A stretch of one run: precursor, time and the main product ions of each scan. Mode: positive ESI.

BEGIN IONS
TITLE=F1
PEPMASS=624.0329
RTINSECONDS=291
289.9409 15
331.9545 15
351.9588 14
393.9694 34
413.9749 16
415.9708 19
455.9852 24
475.9944 21
477.9893 42
540.0045 102
541.0083 15
558.0143 46
559.0198 10
622.0288 999
624.0328 26
END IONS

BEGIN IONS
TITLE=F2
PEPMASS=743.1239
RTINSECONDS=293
136.0745 731
158.0926 116
175.1187 269
201.1221 271
267.1182 133
285.1207 135
314.6752 477
315.1745 125
344.1426 146
361.1819 170
454.2298 121
474.2624 132
531.2856 318
532.2870 139
610.3303 112
628.3388 999
629.3424 370
630.3427 120
END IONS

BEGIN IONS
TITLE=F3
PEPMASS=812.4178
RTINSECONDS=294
120.0810 236
129.0994 395
136.0750 405
147.1107 224
189.0732 232
200.1396 182
204.0847 185
215.1364 243
260.1378 183
278.1495 213
391.2403 224
535.7762 311
622.0236 175
659.3175 189
683.7773 201
706.3116 189
730.3091 175
812.4236 999
END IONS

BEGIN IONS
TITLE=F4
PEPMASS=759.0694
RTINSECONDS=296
129.1004 93
147.1118 78
159.0872 236
173.1280 999
174.1331 71
197.1256 68
201.1221 598
202.1229 122
204.1365 253
215.1381 87
230.1093 67
231.0941 69
272.1584 164
283.1379 102
385.1362 76
430.3013 85
655.3782 78
729.4592 91
END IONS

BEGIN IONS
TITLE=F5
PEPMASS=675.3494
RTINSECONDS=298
120.0788 718
129.1004 499
136.0725 338
169.1327 999
171.1488 368
187.1433 659
197.1288 987
199.1460 330
201.1219 352
215.1388 535
229.1167 456
235.1055 382
263.1013 502
312.1568 840
314.1712 342
431.2332 370
459.2236 472
603.9641 299
END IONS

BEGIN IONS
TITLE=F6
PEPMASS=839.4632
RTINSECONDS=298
120.0812 789
129.0999 601
136.0746 379
169.0954 391
172.1126 410
201.1226 999
221.1303 617
229.1180 752
230.1161 476
270.1686 379
300.1873 373
387.1886 598
442.2266 420
493.7784 802
529.2984 479
556.3035 573
557.3113 407
647.8646 370
END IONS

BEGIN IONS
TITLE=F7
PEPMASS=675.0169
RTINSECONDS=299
120.0783 364
129.1026 698
136.0749 433
169.1347 439
173.1260 394
175.1173 356
185.1635 471
187.1430 668
197.1298 638
215.1388 449
233.1252 429
235.1108 341
261.1256 458
312.1568 999
362.1671 620
415.2000 339
459.2167 399
628.3575 396
END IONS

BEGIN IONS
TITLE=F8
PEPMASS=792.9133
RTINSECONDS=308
126.0211 524
148.0046 162
337.2503 215
338.2535 140
355.2621 203
462.2649 494
463.2676 216
480.2762 999
481.2805 312
498.2751 133
500.2117 470
501.2137 257
502.2602 251
518.2199 275
519.2245 171
536.2345 332
537.2349 131
538.2762 315
END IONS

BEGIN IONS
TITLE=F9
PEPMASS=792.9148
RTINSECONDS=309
126.0210 461
148.0038 178
337.2515 385
355.2610 324
462.2668 619
463.2661 299
480.2765 999
481.2803 378
500.2123 728
501.2118 187
502.2542 146
518.2219 475
519.2261 161
520.2656 168
536.2362 362
537.2349 170
538.2786 486
539.2812 175
END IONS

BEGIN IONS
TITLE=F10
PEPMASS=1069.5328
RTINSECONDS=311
500.2121 609
501.2183 370
518.2258 844
534.2116 457
536.2618 584
537.2581 441
538.2809 534
552.2281 413
979.4846 356
980.4933 537
995.4813 393
997.4984 999
998.4985 973
1013.4745 416
1015.4938 420
1031.4933 421
1032.5048 349
1033.5033 485
END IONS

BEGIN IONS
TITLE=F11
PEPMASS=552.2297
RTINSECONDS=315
129.1006 25
130.0606 15
148.0055 27
187.1435 31
411.2458 27
501.2325 14
504.2193 13
516.2014 51
518.2335 20
532.1786 24
534.2199 108
535.2160 44
536.2401 64
537.2411 16
543.2253 18
544.2251 14
544.7416 25
552.2296 999
END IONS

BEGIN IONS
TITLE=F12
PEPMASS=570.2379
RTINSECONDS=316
110.0687 49
120.0767 103
136.0738 53
198.0988 47
216.0968 43
229.1142 81
533.1810 65
534.2172 97
543.2138 62
550.1930 49
551.1987 91
552.2280 999
552.7230 205
553.2289 342
554.2356 140
561.2399 74
562.2343 47
570.2379 295
END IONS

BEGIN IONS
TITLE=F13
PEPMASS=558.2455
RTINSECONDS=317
187.1071 36
199.1815 39
201.1197 36
213.0849 41
215.1394 36
335.2361 44
336.2354 35
504.2077 55
522.2284 138
523.2292 37
537.7459 35
538.2288 33
538.3553 35
540.2361 46
553.2438 35
555.2386 74
556.2390 111
558.2451 999
END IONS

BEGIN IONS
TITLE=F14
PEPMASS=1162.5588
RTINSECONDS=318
201.1207 190
286.1323 190
316.1483 224
419.1174 216
601.2279 389
619.2446 466
686.3252 200
704.3284 347
714.3157 303
732.3222 999
733.3184 182
845.4043 571
846.3879 243
847.4069 195
916.4374 447
1045.4889 246
1046.4869 235
1162.5649 594
END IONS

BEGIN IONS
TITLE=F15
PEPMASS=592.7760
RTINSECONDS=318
118.0873 56
173.1288 271
199.1760 54
201.1223 96
229.1142 62
441.1943 52
478.2619 49
524.2703 65
534.2167 96
534.2254 62
535.2279 64
536.2255 56
552.2299 999
553.2321 215
554.2341 235
570.2399 538
571.2413 189
572.2515 62
END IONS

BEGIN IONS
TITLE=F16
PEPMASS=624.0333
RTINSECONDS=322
331.9543 15
351.9579 18
393.9704 21
413.9770 20
415.9715 16
455.9865 24
457.9810 11
475.9930 32
477.9900 41
540.0054 112
541.0080 18
558.0150 35
622.0283 999
624.0310 20
END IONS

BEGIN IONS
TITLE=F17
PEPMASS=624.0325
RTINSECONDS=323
289.9411 15
291.9387 12
331.9541 25
351.9597 16
393.9699 33
413.9767 24
415.9715 16
455.9847 30
457.9792 12
475.9943 44
477.9904 58
540.0048 123
541.0079 25
558.0158 49
622.0284 999
624.0317 31
END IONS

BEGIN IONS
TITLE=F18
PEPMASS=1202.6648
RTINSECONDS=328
318.1816 334
319.1709 182
362.1754 313
429.2695 971
430.2681 337
457.2244 200
532.2739 223
546.2808 198
558.3124 220
600.3374 206
645.3571 316
661.3330 171
675.3323 334
774.4003 999
775.4013 472
776.4008 167
1053.5565 211
1202.6616 511
END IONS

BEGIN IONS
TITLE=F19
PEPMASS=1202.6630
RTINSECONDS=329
129.1010 198
201.1230 202
318.1799 257
362.1680 196
417.2521 200
429.1943 200
429.2685 827
430.2687 302
532.2755 352
546.2868 328
558.2563 191
645.3522 198
675.3186 572
774.4040 999
775.3981 370
1053.5635 203
1071.5664 251
1202.6569 532
END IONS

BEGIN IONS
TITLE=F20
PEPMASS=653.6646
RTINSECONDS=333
102.0532 341
129.1027 999
136.0751 792
175.1171 675
178.0578 373
187.1440 349
195.0854 631
215.1372 330
257.1551 469
260.1071 597
284.1216 334
328.1885 481
358.1510 507
373.2572 447
374.2549 388
488.2837 519
601.3644 664
630.3087 356
END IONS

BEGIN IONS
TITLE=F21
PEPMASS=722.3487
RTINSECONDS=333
110.0737 152
120.0815 254
136.0744 999
157.0589 130
159.0894 151
175.0690 144
203.0659 206
213.1557 136
221.1251 126
228.1323 170
249.1623 167
250.1256 139
250.1544 130
300.1518 179
363.1651 131
366.1334 143
478.2496 131
479.2103 143
END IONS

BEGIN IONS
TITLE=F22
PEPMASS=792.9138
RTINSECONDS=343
227.1415 72
319.2408 97
337.2505 322
338.2536 74
462.2647 999
463.2671 269
464.2662 120
480.2737 218
484.2448 81
498.2868 119
500.2125 474
501.2140 145
502.2558 61
518.2233 108
520.2663 127
538.2797 236
554.2421 155
560.2551 102
END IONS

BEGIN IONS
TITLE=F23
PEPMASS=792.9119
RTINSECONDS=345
319.2399 108
337.2506 352
462.2644 999
463.2673 303
480.2729 228
481.2829 82
484.2486 107
498.2802 126
500.2124 475
501.2149 174
518.2215 123
520.2680 109
536.2394 93
538.2787 321
539.2831 83
554.2455 212
555.2490 109
560.2598 138
END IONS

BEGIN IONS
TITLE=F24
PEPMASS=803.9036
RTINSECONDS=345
126.0219 106
337.2513 347
338.2507 90
413.2667 122
462.2644 999
463.2666 345
464.2708 110
480.2746 205
481.2780 99
484.2465 98
498.2825 100
500.2124 170
516.1848 106
518.1942 84
520.2665 126
536.2133 102
538.2781 197
560.2594 171
END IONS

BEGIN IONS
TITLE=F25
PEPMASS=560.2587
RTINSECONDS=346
242.0050 74
317.2220 50
319.2405 64
337.2519 117
338.2574 66
500.2155 60
504.2144 66
506.2301 186
507.2379 96
524.2367 103
525.2420 60
536.2375 72
554.2425 330
555.2474 159
556.2398 68
557.2357 104
558.2375 200
560.2602 999
END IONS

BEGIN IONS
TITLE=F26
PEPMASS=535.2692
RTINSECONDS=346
126.0199 100
148.0028 857
199.1472 121
208.0618 160
319.2404 152
337.2503 443
338.2541 120
359.2323 128
395.2540 383
413.2643 519
462.2653 999
463.2685 315
484.2441 827
500.2116 467
501.2146 184
502.2558 496
518.2216 320
520.2639 274
END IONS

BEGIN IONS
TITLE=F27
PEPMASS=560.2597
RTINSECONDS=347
319.2471 52
320.2401 50
337.2516 142
506.2334 223
507.2274 99
516.1868 74
518.2133 67
522.2247 56
524.2422 169
525.2426 56
536.2284 75
539.2369 49
554.2429 268
555.2465 69
556.2445 70
557.2455 94
558.2357 213
560.2624 999
END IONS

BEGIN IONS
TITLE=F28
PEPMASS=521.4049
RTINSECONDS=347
128.0182 86
148.0012 109
159.1156 91
199.1494 80
208.0609 87
209.1310 108
227.1410 88
320.2461 80
337.2528 126
338.2598 134
339.2584 125
449.3374 80
450.3438 106
463.2694 85
464.2664 343
465.2682 195
519.4050 119
521.4061 999
END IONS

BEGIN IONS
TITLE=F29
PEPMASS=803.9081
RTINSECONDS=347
126.0214 128
208.0657 96
227.1413 94
319.2377 119
337.2524 361
338.2556 176
462.2664 999
463.2725 111
464.2636 129
480.2756 255
500.2160 156
502.2556 128
518.2117 115
520.2714 116
538.1917 99
538.2773 172
539.2841 103
560.2560 190
END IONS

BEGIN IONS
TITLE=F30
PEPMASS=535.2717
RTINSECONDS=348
126.0221 111
148.0031 999
227.1437 117
319.2403 169
337.2517 386
338.2544 115
359.2329 201
377.2418 115
395.2530 445
413.2637 600
462.2649 691
463.2697 282
484.2460 747
500.2143 463
501.2176 107
502.2567 602
518.2215 209
520.2659 404
END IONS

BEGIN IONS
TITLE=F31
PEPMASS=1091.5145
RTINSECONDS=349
337.2560 304
462.2692 462
463.2650 263
520.1801 164
538.1865 159
538.2803 221
539.3044 209
554.2472 368
555.2414 217
556.2227 249
560.2623 521
561.2660 193
574.2262 166
1088.5090 193
1089.0060 281
1089.5060 165
1089.9944 219
1091.5194 999
END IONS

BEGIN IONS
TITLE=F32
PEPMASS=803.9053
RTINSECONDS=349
120.0818 93
126.0211 97
129.1024 227
185.1240 98
227.1380 116
287.1663 88
319.2389 103
337.2509 256
462.2660 999
463.2704 293
464.2721 155
480.2710 120
503.2592 92
518.2053 144
538.2808 114
554.2521 246
556.2463 95
560.2581 130
END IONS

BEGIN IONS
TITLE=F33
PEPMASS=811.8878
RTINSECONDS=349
120.0813 376
129.1017 309
201.1185 178
227.1380 177
413.2636 289
462.2658 244
463.2668 183
484.2581 234
500.2127 433
518.2040 249
520.2650 241
554.2414 999
555.2423 331
731.8459 232
739.8583 294
740.3497 274
748.8520 204
749.8578 205
END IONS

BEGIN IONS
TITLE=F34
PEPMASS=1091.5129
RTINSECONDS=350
120.0800 233
129.0993 282
169.1376 187
174.0584 329
216.0997 238
288.0974 274
337.2469 281
462.2649 615
463.2776 225
504.2704 233
518.1863 255
520.2615 206
554.2411 334
555.2406 228
560.2616 349
561.2648 226
890.4984 191
1091.5210 999
END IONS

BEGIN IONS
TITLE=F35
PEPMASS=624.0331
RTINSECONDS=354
289.9440 11
331.9536 14
351.9581 10
393.9711 26
413.9755 22
415.9724 23
455.9847 24
475.9936 26
477.9895 52
540.0057 120
541.0093 20
558.0162 51
622.0289 999
624.0331 27
END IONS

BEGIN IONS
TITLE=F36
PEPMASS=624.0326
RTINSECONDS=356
331.9524 18
351.9604 13
393.9692 30
413.9761 20
415.9722 18
455.9861 25
475.9929 27
477.9893 43
540.0053 118
541.0081 22
558.0160 36
622.0291 999
624.0311 23
END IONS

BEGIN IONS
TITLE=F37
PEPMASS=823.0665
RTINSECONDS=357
120.0788 262
128.1062 399
129.1027 872
136.0737 295
146.0652 324
173.1282 999
201.1226 672
205.1001 270
229.1231 372
247.0758 312
316.1488 849
362.0997 283
560.3138 272
561.3200 285
717.4240 299
732.3051 270
811.3968 369
811.8918 497
END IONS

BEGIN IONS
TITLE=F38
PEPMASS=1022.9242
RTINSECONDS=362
129.1012 297
159.0893 384
215.1347 297
234.1204 284
262.1179 286
288.0946 348
317.1485 254
329.1569 536
342.1267 260
357.1531 431
358.1544 435
471.1946 380
542.2353 999
543.2275 271
705.3011 354
818.3917 316
824.4965 258
950.4456 250
END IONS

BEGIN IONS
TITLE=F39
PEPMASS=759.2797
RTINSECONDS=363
120.0777 91
129.1001 152
130.0636 72
159.0902 98
211.1488 83
242.1516 101
266.1176 92
297.1209 390
298.1224 66
463.1970 83
523.2397 66
583.2506 999
584.2593 271
585.2648 94
586.2703 92
591.8283 73
654.3557 78
759.2775 90
END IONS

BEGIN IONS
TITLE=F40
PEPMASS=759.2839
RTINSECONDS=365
120.0793 131
129.1016 116
158.0892 85
170.0586 79
173.1255 77
183.1467 95
187.1430 71
201.1208 76
212.1036 77
242.1454 79
261.1678 83
297.1219 423
298.1250 202
581.4022 81
583.2518 999
584.2538 529
585.2544 138
759.2896 143
END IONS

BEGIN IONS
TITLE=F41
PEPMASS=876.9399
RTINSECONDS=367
120.0783 302
129.0995 267
159.0916 291
187.1050 322
201.1245 233
241.0859 260
285.1554 455
330.1278 999
401.1674 846
402.1670 260
500.2344 340
654.8314 252
689.3620 416
690.3346 284
716.3108 226
747.3672 244
747.8585 236
805.3799 252
END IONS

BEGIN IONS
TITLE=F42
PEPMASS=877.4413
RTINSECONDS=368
129.1032 423
147.1158 355
186.0891 342
228.1326 366
229.1311 271
285.1523 607
302.1326 490
330.1290 631
401.1670 999
402.1726 336
500.2304 290
569.2537 368
598.2783 301
622.0147 264
655.3423 364
716.3267 282
719.3681 331
795.4085 299
END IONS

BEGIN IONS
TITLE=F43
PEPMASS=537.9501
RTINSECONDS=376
129.1044 236
136.0761 778
163.0368 185
175.1167 262
201.1228 999
202.1295 221
217.0802 421
231.0937 270
251.0742 234
251.1009 212
359.2329 421
374.2114 226
377.1276 306
413.2659 188
423.2904 258
518.2268 205
518.2874 349
536.2383 327
END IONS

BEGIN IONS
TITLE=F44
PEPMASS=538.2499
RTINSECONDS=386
110.0733 26
122.0971 23
143.1197 23
263.1134 27
271.1312 27
353.6659 24
384.1634 23
463.0248 25
468.1740 23
502.2237 72
503.2424 34
520.2383 169
521.2543 106
522.2281 27
529.7311 24
536.2335 92
536.2853 44
538.2486 999
END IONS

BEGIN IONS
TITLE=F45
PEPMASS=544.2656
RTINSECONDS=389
141.0226 91
144.0831 113
382.1140 119
387.1138 96
391.9924 103
451.5383 93
454.4059 91
464.2715 106
473.9268 105
501.2584 116
507.2355 133
508.2417 146
509.2446 102
526.2625 140
527.2596 141
536.2269 110
542.2479 109
544.2666 999
END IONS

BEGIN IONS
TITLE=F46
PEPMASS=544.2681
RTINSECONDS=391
129.1045 79
135.0302 48
141.0202 51
340.1496 58
444.4826 47
502.2396 53
506.2255 65
506.2686 54
507.2393 54
508.2498 81
524.2288 54
525.2446 65
526.2531 119
527.2668 88
538.2554 83
539.2500 57
542.2562 100
544.2656 999
END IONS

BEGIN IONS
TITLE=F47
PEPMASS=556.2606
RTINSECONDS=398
133.0991 266
152.0597 148
157.1274 160
157.1498 146
213.1736 173
457.3264 194
458.3257 146
475.3379 391
478.4088 164
512.1851 148
514.7241 148
518.2005 284
527.5585 150
538.2498 999
539.2422 301
542.2319 146
553.2886 236
556.2557 257
END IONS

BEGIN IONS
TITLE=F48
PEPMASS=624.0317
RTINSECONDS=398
289.9429 13
311.9457 12
331.9542 15
393.9697 32
413.9786 22
415.9708 25
455.9871 30
475.9917 31
477.9883 54
478.9860 13
540.0064 133
541.0055 18
558.0159 51
622.0283 999
624.0325 22
END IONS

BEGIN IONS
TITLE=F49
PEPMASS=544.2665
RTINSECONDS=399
129.1248 62
169.1774 74
183.0994 59
187.1152 55
223.9965 55
242.0062 58
285.2305 55
424.2263 61
493.2216 67
508.2380 76
518.1920 57
520.2454 69
524.2260 79
526.2551 162
527.2617 132
538.2454 131
542.2359 68
544.2643 999
END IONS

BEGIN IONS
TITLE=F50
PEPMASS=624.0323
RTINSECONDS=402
331.9534 17
353.9583 11
393.9709 31
413.9762 18
415.9724 21
455.9869 26
475.9946 33
477.9873 50
478.9874 11
540.0060 129
541.0075 21
558.0151 43
622.0286 999
624.0302 24
END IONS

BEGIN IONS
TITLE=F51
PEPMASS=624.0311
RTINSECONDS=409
289.9412 10
331.9544 23
351.9597 13
393.9699 29
413.9741 16
415.9717 22
455.9861 23
475.9933 28
477.9894 51
540.0059 123
541.0092 20
558.0151 50
622.0289 999
624.0345 24
END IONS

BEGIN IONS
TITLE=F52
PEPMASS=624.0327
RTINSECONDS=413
331.9543 10
351.9595 11
393.9682 37
413.9770 15
415.9699 25
455.9849 26
457.9818 12
475.9928 30
477.9869 54
540.0054 142
541.0096 25
558.0173 35
622.0281 999
624.0328 25
END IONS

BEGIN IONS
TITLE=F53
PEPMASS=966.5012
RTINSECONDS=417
110.0706 173
120.0817 118
129.0992 115
159.0897 127
183.1456 165
193.0971 134
243.1454 149
272.1272 133
287.1361 134
445.1333 132
489.1204 138
507.1294 453
533.3153 120
544.2695 145
684.3760 142
714.8398 116
940.2636 120
966.5060 999
END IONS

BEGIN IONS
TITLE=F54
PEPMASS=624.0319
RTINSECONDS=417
331.9527 11
351.9594 12
373.9642 12
393.9713 28
413.9774 18
415.9727 18
455.9901 35
457.9829 11
475.9946 37
477.9872 49
540.0032 127
541.0093 20
558.0182 50
559.0214 12
622.0279 999
624.0323 33
END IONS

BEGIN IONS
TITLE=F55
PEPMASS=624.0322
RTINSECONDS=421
289.9418 14
290.9254 12
331.9537 24
333.9490 13
351.9612 14
373.9631 13
393.9682 49
413.9756 27
415.9744 23
455.9863 31
457.9835 13
475.9935 31
477.9875 69
540.0047 151
541.0060 19
558.0178 45
622.0284 999
624.0282 27
END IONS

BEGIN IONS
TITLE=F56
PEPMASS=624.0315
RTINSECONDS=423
289.9432 11
331.9519 16
351.9586 14
393.9699 31
413.9750 22
415.9742 17
455.9876 26
475.9937 32
477.9906 51
540.0058 127
541.0085 18
558.0143 39
621.4170 12
622.0286 999
624.0316 25
END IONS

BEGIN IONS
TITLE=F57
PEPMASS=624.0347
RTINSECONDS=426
289.9437 12
331.9524 20
351.9610 18
393.9703 27
413.9739 17
415.9739 23
455.9868 26
475.9922 36
477.9897 51
540.0051 133
541.0079 15
558.0160 37
622.0284 999
624.0320 29
END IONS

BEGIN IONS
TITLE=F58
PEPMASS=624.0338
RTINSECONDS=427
287.9448 13
289.9424 12
331.9522 20
351.9595 17
353.9580 10
393.9694 40
413.9753 21
415.9711 23
455.9857 32
457.9820 14
475.9926 36
477.9880 65
540.0054 140
541.0079 14
558.0150 57
622.0291 999
624.0338 31
END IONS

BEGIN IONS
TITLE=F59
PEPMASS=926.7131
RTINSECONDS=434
101.0706 51
120.0797 68
129.1008 112
136.0774 57
155.0823 36
169.0553 51
200.1349 39
211.1542 42
212.1028 47
215.1421 48
229.1162 47
231.0963 42
242.1098 41
459.2171 53
535.2401 35
694.0048 36
708.3440 37
926.7161 999
END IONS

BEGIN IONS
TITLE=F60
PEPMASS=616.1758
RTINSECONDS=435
148.0024 109
191.0809 63
212.0535 71
299.1346 102
300.1357 75
345.3135 64
348.8507 64
363.3123 70
370.1610 69
416.1412 65
434.8891 73
456.0113 69
520.2629 79
527.4353 74
555.1545 70
557.1646 387
558.1633 163
616.1745 999
END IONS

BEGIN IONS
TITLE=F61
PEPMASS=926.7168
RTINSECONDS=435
120.0810 124
129.1032 119
130.0674 51
137.0754 52
155.0832 71
156.0762 51
210.1163 52
214.0813 50
230.1458 49
337.1693 60
391.2011 51
399.1213 52
412.2365 58
622.0272 86
774.4440 54
824.9774 64
908.7127 70
926.7171 999
END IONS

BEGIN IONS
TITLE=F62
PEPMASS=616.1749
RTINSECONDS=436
154.9398 48
267.9586 55
280.0381 44
299.1387 49
354.9697 46
378.8303 47
393.9717 52
482.0026 47
499.2869 43
502.2652 72
512.3610 45
513.1091 44
532.3143 48
557.1627 452
558.1718 128
600.2491 44
614.1714 127
616.1760 999
END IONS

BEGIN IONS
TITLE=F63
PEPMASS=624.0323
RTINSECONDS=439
331.9554 16
393.9715 24
413.9761 17
415.9725 16
455.9882 27
457.9842 12
475.9910 28
477.9895 47
540.0053 117
541.0046 22
558.0151 33
622.0294 999
624.0312 25
END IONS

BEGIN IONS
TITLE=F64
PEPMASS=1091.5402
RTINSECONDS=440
120.0802 125
129.1017 130
130.0584 119
136.0740 108
142.0598 97
145.0482 171
189.0806 115
199.1800 113
243.1346 130
446.1303 101
542.2554 110
757.8906 142
842.6832 114
846.9869 113
867.1400 109
963.4484 146
1024.9447 97
1091.5356 999
END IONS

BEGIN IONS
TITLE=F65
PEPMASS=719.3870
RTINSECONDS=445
130.0646 271
159.0922 999
173.1297 281
175.1152 389
184.1073 201
187.1424 424
197.1254 252
201.1217 274
215.1377 232
229.1142 232
244.0916 287
253.0975 224
272.1753 218
300.1607 264
470.3063 992
471.3118 383
502.2560 230
583.3908 424
END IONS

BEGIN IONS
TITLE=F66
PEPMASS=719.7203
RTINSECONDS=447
129.1051 230
130.0657 260
133.0603 232
159.0921 919
169.1325 213
175.1223 388
187.1435 494
229.1108 230
270.1153 201
272.1761 224
274.1885 211
290.1333 203
296.2020 320
300.1730 336
369.1937 265
470.3051 999
472.0316 209
583.3936 488
END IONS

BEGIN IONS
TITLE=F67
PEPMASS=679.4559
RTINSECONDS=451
124.9105 92
202.1304 93
227.1035 102
242.1387 105
252.9257 93
311.1825 95
356.1517 103
361.2667 92
417.1526 102
495.5584 102
504.7937 98
519.9843 92
528.2949 92
561.8566 93
622.0298 357
624.9756 92
650.8611 95
679.4614 999
END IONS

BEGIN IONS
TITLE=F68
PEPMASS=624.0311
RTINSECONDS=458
289.9440 13
290.9265 12
331.9521 20
351.9569 12
393.9702 28
413.9766 27
415.9705 19
455.9840 34
457.9783 10
475.9904 32
477.9885 53
540.0058 145
541.0074 25
558.0159 44
622.0282 999
624.0295 29
END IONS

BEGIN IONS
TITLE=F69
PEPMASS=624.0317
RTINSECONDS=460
289.9432 14
331.9539 14
351.9607 13
373.9639 11
393.9682 30
413.9771 20
415.9711 18
455.9896 25
475.9919 26
477.9891 51
540.0051 125
541.0096 12
558.0165 51
622.0291 999
624.0325 28
END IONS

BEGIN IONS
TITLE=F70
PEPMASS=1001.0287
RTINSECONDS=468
132.0814 138
138.0539 339
159.0919 239
168.0638 135
169.1342 150
186.0727 151
197.1302 426
198.1287 148
217.1556 129
244.0952 162
272.1317 145
314.2074 999
315.2087 180
326.1620 167
427.2928 138
428.2857 123
696.4279 173
901.4875 125
END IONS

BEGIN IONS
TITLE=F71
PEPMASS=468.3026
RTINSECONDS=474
104.1059 99
125.0017 121
134.9217 98
150.9527 106
173.2190 116
180.9413 104
184.0736 999
185.0760 225
199.0217 104
256.1010 101
304.1246 101
317.0698 119
337.1562 103
350.0676 121
362.2399 111
380.6573 99
399.7939 104
443.2171 101
END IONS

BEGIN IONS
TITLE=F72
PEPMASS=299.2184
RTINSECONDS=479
125.0976 67
142.9531 76
148.8985 67
159.9619 102
164.0837 72
165.1534 73
194.8687 73
200.8933 91
205.8943 84
211.0667 81
211.9872 76
216.9125 71
216.9565 90
221.9184 68
225.8967 69
246.0795 76
258.9083 88
299.2183 999
END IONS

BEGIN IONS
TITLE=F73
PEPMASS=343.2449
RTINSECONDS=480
129.0211 26
155.0862 25
181.0698 32
184.2042 39
185.2148 28
186.2190 117
187.2206 34
196.0568 27
202.2185 34
213.0926 27
216.9154 27
225.0778 29
226.1091 27
238.0845 32
247.9593 31
339.0372 26
341.1806 25
343.2443 999
END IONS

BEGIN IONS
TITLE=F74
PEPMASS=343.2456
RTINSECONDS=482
109.1029 9
131.0012 9
184.2080 19
185.1308 8
185.2138 9
186.2219 31
186.9169 8
189.0973 8
200.1963 15
202.2144 21
239.8936 8
271.0300 9
271.0923 9
275.9074 10
283.0774 8
285.7523 9
295.2101 8
343.2454 999
END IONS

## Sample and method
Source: Mus musculus
Mass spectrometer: maXis
Study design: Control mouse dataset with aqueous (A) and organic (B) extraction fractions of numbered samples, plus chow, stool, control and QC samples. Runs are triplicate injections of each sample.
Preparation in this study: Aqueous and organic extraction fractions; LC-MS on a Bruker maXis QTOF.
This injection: extract: aqueous
Dataset: Mouse dataset
